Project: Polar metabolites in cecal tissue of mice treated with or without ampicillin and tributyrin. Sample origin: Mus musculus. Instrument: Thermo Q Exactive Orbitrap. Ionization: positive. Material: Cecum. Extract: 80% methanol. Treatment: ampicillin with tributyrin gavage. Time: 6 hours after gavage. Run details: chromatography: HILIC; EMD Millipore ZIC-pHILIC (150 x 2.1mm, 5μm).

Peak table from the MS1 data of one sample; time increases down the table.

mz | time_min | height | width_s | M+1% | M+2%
76.020 | 15.04 | 1.0e5 | 13 | - | -
101.107 | 15.04 | 8.4e4 | 19 | - | -
311.099 | 15.04 | 7.2e4 | 15 | - | -
812.261 | 15.04 | 2.2e5 | 21 | 34 | 12
88.112 | 15.07 | 5.9e5 | 112 | - | -
102.128 | 15.07 | 5.0e5 | 38 | - | -
265.112 | 15.07 | 1.2e5 | 47 | - | -
147.092 | 15.07 | 1.0e5 | 36 | - | -
97.076 | 15.07 | 8.6e4 | 36 | - | -
137.071 | 15.07 | 6.8e4 | 8 | - | -
115.123 | 15.07 | 6.7e4 | 51 | - | -
282.099 | 15.07 | 6.0e4 | 10 | - | -
531.137 | 15.08 | 2.1e5 | 17 | 17 | -
561.198 | 15.08 | 1.2e5 | 17 | 27 | -
152.629 | 15.10 | 4.7e5 | 6 | - | -
59.073 | 15.10 | 4.3e5 | 10 | - | -
60.081 | 15.10 | 2.5e5 | 59 | - | -
158.118 | 15.10 | 1.4e5 | 59 | - | -
71.073 | 15.10 | 9.3e4 | 10 | - | -
513.140 | 15.11 | 4.8e5 | 15 | 16 | 4
595.159 | 15.11 | 2.4e5 | 17 | 23 | 9
529.114 | 15.11 | 1.3e5 | 15 | 22 | 12
482.199 | 15.11 | 6.3e4 | 19 | 16 | 18
617.141 | 15.11 | 5.9e4 | 19 | 27 | -
98.984 | 15.13 | 2.8e5 | 23 | - | -
289.078 | 15.13 | 1.1e5 | 15 | - | -
159.088 | 15.13 | 7.8e4 | 8 | - | -
478.487 | 15.14 | 9.1e4 | 17 | - | -
446.152 | 15.14 | 9.0e4 | 23 | 17 | -
638.315 | 15.14 | 5.8e4 | 23 | - | -
86.096 | 15.16 | 5.4e5 | 38 | - | -
259.093 | 15.16 | 4.2e5 | 15 | - | -
125.000 | 15.16 | 4.1e5 | 19 | - | -
395.161 | 15.16 | 3.3e5 | 19 | - | -
246.061 | 15.16 | 2.2e5 | 17 | - | -
80.973 | 15.16 | 8.5e4 | 13 | - | -
117.054 | 15.16 | 7.6e4 | 13 | - | -
538.531 | 15.17 | 3.5e5 | 25 | 74 | -
637.313 | 15.17 | 2.2e5 | 23 | 103 | -
478.236 | 15.17 | 8.3e4 | 17 | 49 | -
58.064 | 15.20 | 2.8e5 | 27 | - | -
183.992 | 15.20 | 1.6e5 | 19 | - | -
184.155 | 15.20 | 1.5e5 | 15 | - | -
174.113 | 15.20 | 1.1e5 | 57 | - | -
240.171 | 15.20 | 8.6e4 | 19 | - | -
538.782 | 15.20 | 4.0e5 | 25 | 32 | -
471.142 | 15.20 | 2.5e5 | 13 | 16 | 7
493.124 | 15.20 | 2.5e5 | 15 | 16 | 5
589.312 | 15.20 | 1.9e5 | 13 | 42 | -
474.174 | 15.20 | 8.8e4 | 17 | 19 | -
509.098 | 15.20 | 8.2e4 | 15 | 16 | 9
104.107 | 15.23 | 5.0e5 | 41 | - | -
435.128 | 15.23 | 1.8e5 | 11 | - | -
717.706 | 15.23 | 3.4e5 | 28 | 114 | -
59.073 | 15.26 | 5.7e5 | 13 | - | -
72.081 | 15.26 | 2.7e5 | 32 | - | -
151.097 | 15.26 | 1.2e5 | 11 | - | -
126.055 | 15.26 | 1.1e5 | 29 | - | -
247.165 | 15.26 | 1.1e5 | 43 | - | -
244.178 | 15.26 | 1.0e5 | 8 | - | -
490.177 | 15.27 | 5.7e5 | 19 | 21 | -
548.172 | 15.27 | 1.6e5 | 17 | 19 | -
571.235 | 15.27 | 1.2e5 | 17 | 26 | 7
469.120 | 15.27 | 6.5e4 | 15 | 17 | -
222.029 | 15.29 | 5.8e5 | 25 | - | -
131.034 | 15.29 | 3.8e5 | 19 | - | -
365.106 | 15.29 | 3.6e5 | 17 | - | -
60.081 | 15.29 | 2.7e5 | 11 | - | -
175.071 | 15.29 | 2.6e5 | 15 | - | -
381.079 | 15.29 | 2.1e5 | 22 | - | -
303.178 | 15.29 | 1.1e5 | 13 | - | -
238.092 | 15.29 | 9.5e4 | 15 | - | -
306.130 | 15.32 | 5.9e5 | 19 | - | -
56.050 | 15.32 | 3.9e5 | 15 | - | -
249.108 | 15.32 | 2.8e5 | 15 | - | -
286.053 | 15.32 | 2.0e5 | 11 | - | -
148.119 | 15.32 | 1.4e5 | 15 | - | -
148.001 | 15.32 | 1.3e5 | 13 | - | -
302.027 | 15.32 | 1.2e5 | 8 | - | -
190.071 | 15.35 | 7.6e5 | 17 | - | -
146.081 | 15.35 | 1.6e5 | 113 | - | -
80.049 | 15.35 | 1.6e5 | 15 | - | -
187.081 | 15.35 | 6.7e4 | 11 | - | -
262.151 | 15.39 | 4.4e5 | 19 | - | -
275.171 | 15.39 | 3.6e5 | 15 | - | -
131.047 | 15.39 | 9.2e4 | 15 | - | -
289.162 | 15.42 | 2.9e5 | 17 | - | -
233.150 | 15.42 | 2.9e5 | 13 | - | -
172.061 | 15.42 | 2.3e5 | 17 | - | -
145.119 | 15.42 | 2.1e5 | 7 | - | -
95.060 | 15.42 | 2.0e5 | 726 | - | -
205.082 | 15.42 | 1.6e5 | 15 | - | -
245.077 | 15.42 | 1.4e5 | 9 | - | -
60.056 | 15.42 | 8.9e4 | 41 | - | -
361.154 | 15.42 | 6.6e4 | 9 | - | -
129.139 | 15.42 | 6.3e4 | 7 | - | -
87.044 | 15.42 | 5.8e4 | 58 | - | -
710.225 | 15.42 | 4.0e5 | 15 | 27 | 7
726.199 | 15.42 | 6.9e4 | 28 | 27 | -
144.066 | 15.45 | 4.8e5 | 9 | - | -
115.086 | 15.45 | 3.7e5 | 30 | - | -
234.145 | 15.45 | 2.5e5 | 18 | - | -
261.108 | 15.45 | 1.2e5 | 11 | - | -
103.087 | 15.45 | 1.2e5 | 45 | - | -
266.124 | 15.45 | 1.2e5 | 43 | - | -
256.093 | 15.45 | 1.1e5 | 11 | - | -
262.103 | 15.45 | 6.6e4 | 13 | - | -
133.061 | 15.45 | 6.2e4 | 7 | - | -
737.048 | 15.45 | 1.0e5 | 18 | 77 | -
690.177 | 15.45 | 7.2e4 | 11 | 28 | -
715.208 | 15.45 | 6.5e4 | 16 | 25 | -
129.066 | 15.48 | 1.3e5 | 169 | - | -
99.044 | 15.48 | 6.9e4 | 22 | - | -
226.071 | 15.48 | 6.6e4 | 9 | - | -
471.183 | 15.48 | 2.2e5 | 24 | - | -
812.260 | 15.48 | 1.2e5 | 20 | - | -
688.243 | 15.48 | 1.1e5 | 15 | 21 | -
739.249 | 15.48 | 8.2e4 | 22 | - | -
778.315 | 15.48 | 7.0e4 | 16 | 39 | -
85.028 | 15.51 | 2.8e5 | 31 | - | -
470.144 | 15.51 | 4.1e5 | 14 | 16 | -
548.199 | 15.51 | 2.2e5 | 16 | 22 | -
736.713 | 15.51 | 1.1e5 | 18 | 40 | -
710.253 | 15.51 | 1.0e5 | 13 | 28 | -
576.259 | 15.51 | 9.6e4 | 13 | 33 | -
325.113 | 15.54 | 4.7e5 | 16 | 11 | -
274.103 | 15.54 | 3.5e5 | 16 | - | -
360.150 | 15.54 | 3.3e5 | 41 | - | -
219.098 | 15.54 | 1.7e5 | 37 | - | -
97.028 | 15.54 | 1.7e5 | 20 | - | -
266.087 | 15.54 | 8.6e4 | 15 | - | -
201.087 | 15.54 | 8.5e4 | 13 | - | -
195.123 | 15.54 | 6.5e4 | 47 | - | -
666.245 | 15.54 | 5.3e5 | 13 | 30 | 7
626.177 | 15.54 | 1.2e5 | 16 | 29 | -
550.234 | 15.54 | 1.0e5 | 20 | 25 | -
473.176 | 15.54 | 8.2e4 | 16 | 30 | -
448.192 | 15.54 | 7.5e4 | 13 | - | -
547.203 | 15.54 | 6.3e4 | 18 | - | -
428.177 | 15.57 | 4.3e5 | 15 | 20 | -
343.124 | 15.57 | 2.8e5 | 15 | - | -
292.103 | 15.57 | 2.6e5 | 15 | - | -
98.060 | 15.57 | 2.5e5 | 18 | - | -
180.087 | 15.57 | 2.5e5 | 22 | - | -
342.140 | 15.57 | 2.4e5 | 24 | - | -
127.039 | 15.57 | 1.8e5 | 16 | - | -
163.060 | 15.57 | 1.8e5 | 18 | - | -
202.071 | 15.57 | 1.8e5 | 15 | - | -
285.119 | 15.57 | 1.7e5 | 24 | - | -
187.019 | 15.57 | 1.5e5 | 16 | - | -
145.049 | 15.57 | 1.5e5 | 13 | - | -
318.130 | 15.57 | 1.4e5 | 41 | - | -
218.125 | 15.57 | 1.1e5 | 18 | - | -
70.065 | 15.57 | 9.2e4 | 7 | - | -
278.124 | 15.57 | 8.5e4 | 22 | - | -
282.119 | 15.57 | 7.4e4 | 16 | - | -
337.161 | 15.57 | 7.2e4 | 11 | - | -
389.214 | 15.57 | 5.9e4 | 15 | - | -
505.177 | 15.57 | 5.3e5 | 16 | 21 | 5
476.161 | 15.57 | 1.6e5 | 15 | - | -
487.166 | 15.57 | 1.6e5 | 18 | 21 | -
754.220 | 15.57 | 6.2e4 | 24 | - | -
466.203 | 15.57 | 6.1e4 | 15 | - | -
139.055 | 15.60 | 4.6e5 | 15 | - | -
261.156 | 15.60 | 3.1e5 | 18 | - | -
271.104 | 15.60 | 2.2e5 | 18 | - | -
292.114 | 15.60 | 1.2e5 | 15 | - | -
335.064 | 15.60 | 1.1e5 | 15 | - | -
309.166 | 15.60 | 9.2e4 | 16 | - | -
92.046 | 15.60 | 8.7e4 | 15 | - | -
135.042 | 15.60 | 6.6e4 | 15 | - | -
126.066 | 15.60 | 6.4e4 | 36 | - | -
608.240 | 15.60 | 2.1e5 | 20 | 27 | -
480.183 | 15.60 | 1.7e5 | 30 | 18 | -
776.204 | 15.60 | 1.6e5 | 16 | 41 | 18
676.161 | 15.60 | 8.0e4 | 15 | 28 | -
540.169 | 15.60 | 5.7e4 | 16 | - | -
74.024 | 15.63 | 5.1e5 | 17 | - | -
384.115 | 15.63 | 4.6e5 | 15 | 18 | -
204.087 | 15.63 | 2.2e5 | 16 | - | -
157.061 | 15.63 | 2.1e5 | 17 | - | -
191.111 | 15.63 | 8.6e4 | 41 | - | -
70.029 | 15.63 | 8.3e4 | 15 | - | -
235.093 | 15.63 | 8.1e4 | 16 | - | -
133.061 | 15.63 | 6.2e4 | 94 | - | -
738.246 | 15.63 | 2.6e5 | 24 | - | -
643.225 | 15.63 | 8.0e4 | 13 | 17 | -
594.170 | 15.63 | 7.3e4 | 18 | - | -
456.201 | 15.63 | 7.1e4 | 18 | - | -
245.061 | 15.66 | 2.1e5 | 13 | - | -
233.077 | 15.66 | 9.3e4 | 11 | - | -
160.043 | 15.66 | 7.2e4 | 695 | - | -
519.194 | 15.66 | 2.7e5 | 15 | 20 | -
220.082 | 15.69 | 1.6e5 | 66 | - | -
62.060 | 15.69 | 1.4e5 | 150 | - | -
234.098 | 15.69 | 7.7e4 | 60 | - | -
89.043 | 15.69 | 7.4e4 | 15 | - | -
275.053 | 15.69 | 7.2e4 | 11 | - | -
304.187 | 15.69 | 6.1e4 | 17 | - | -
541.174 | 15.69 | 5.1e5 | 17 | 22 | -
